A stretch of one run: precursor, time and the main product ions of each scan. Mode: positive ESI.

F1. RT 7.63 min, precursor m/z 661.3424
143.0775	5
203.1804	10
269.2260	8
287.2333	9
288.2410	14
337.2664	15
339.2901	100
340.2926	89
361.2725	29
362.2780	22
626.5179	49
626.5424	14
644.5312	81

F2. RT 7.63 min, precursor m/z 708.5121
439.2006	4
495.2651	20
551.3281	26
607.3900	40
663.4521	74
708.5114	100

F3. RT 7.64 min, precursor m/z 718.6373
83.0841	1
100.1125	20
184.0711	9
185.0789	2
319.1931	4
320.1985	4
321.2017	4
369.3495	3
370.3457	1
577.5214	1
577.5587	1
658.4677	6
700.4480	2
700.5613	3
716.3267	2
718.6290	100

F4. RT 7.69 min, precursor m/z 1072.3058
223.0681	2
267.0011	3
281.0480	5
297.0865	2
341.0162	7
355.0692	15
371.1038	18
429.0910	20
445.1229	16
503.1042	12
577.1301	5
577.1405	1
664.4334	2
835.6859	3
1037.2161	3
1037.2545	8
1037.3199	2
1072.3035	100

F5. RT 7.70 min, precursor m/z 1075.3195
266.9923	2
281.0587	2
283.0499	2
309.2799	1
343.0125	3
355.0696	7
357.0751	3
371.0994	3
372.1053	5
373.1024	3
374.0972	1
429.0924	6
432.0944	3
445.1267	9
447.1248	5
504.1160	1
685.4407	10
1015.6103	1
1040.2537	19
1075.3091	100

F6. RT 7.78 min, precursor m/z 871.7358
184.0728	15
813.6856	100
871.7352	17

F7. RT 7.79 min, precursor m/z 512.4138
89.0615	5
133.0862	10
177.1108	7
239.1497	4
283.1718	3
327.2040	51
495.3824	5
495.4061	5
495.4784	3
512.4160	100

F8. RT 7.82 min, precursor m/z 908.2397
223.0638	2
266.9971	3
281.0521	6
297.0815	3
341.0180	6
355.0699	22
371.1004	20
415.0410	1
429.0900	11
445.1181	14
503.1117	2
519.1387	3
908.2378	100

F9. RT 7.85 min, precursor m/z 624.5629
282.2798	4
325.2704	9
327.2904	48
337.2755	49
337.2947	6
339.2828	19
369.3542	5
589.5190	100
606.6044	7
624.5536	57

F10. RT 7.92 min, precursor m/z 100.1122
53.0428	6
55.0576	100
58.0680	4
83.0870	82
100.1142	97

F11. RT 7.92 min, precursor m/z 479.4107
88.1134	100
89.1165	21

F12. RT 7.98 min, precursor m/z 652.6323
59.0633	9
88.1156	5
261.1254	2
264.2728	7
337.2795	4
355.2872	15
355.3142	1
355.3289	3
463.3798	30
491.4096	13
617.5502	7
617.5695	3
634.6029	11
652.6262	100

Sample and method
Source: Rattus norvegicus
Material: plasma
Method: RP LC-QTOF
Study: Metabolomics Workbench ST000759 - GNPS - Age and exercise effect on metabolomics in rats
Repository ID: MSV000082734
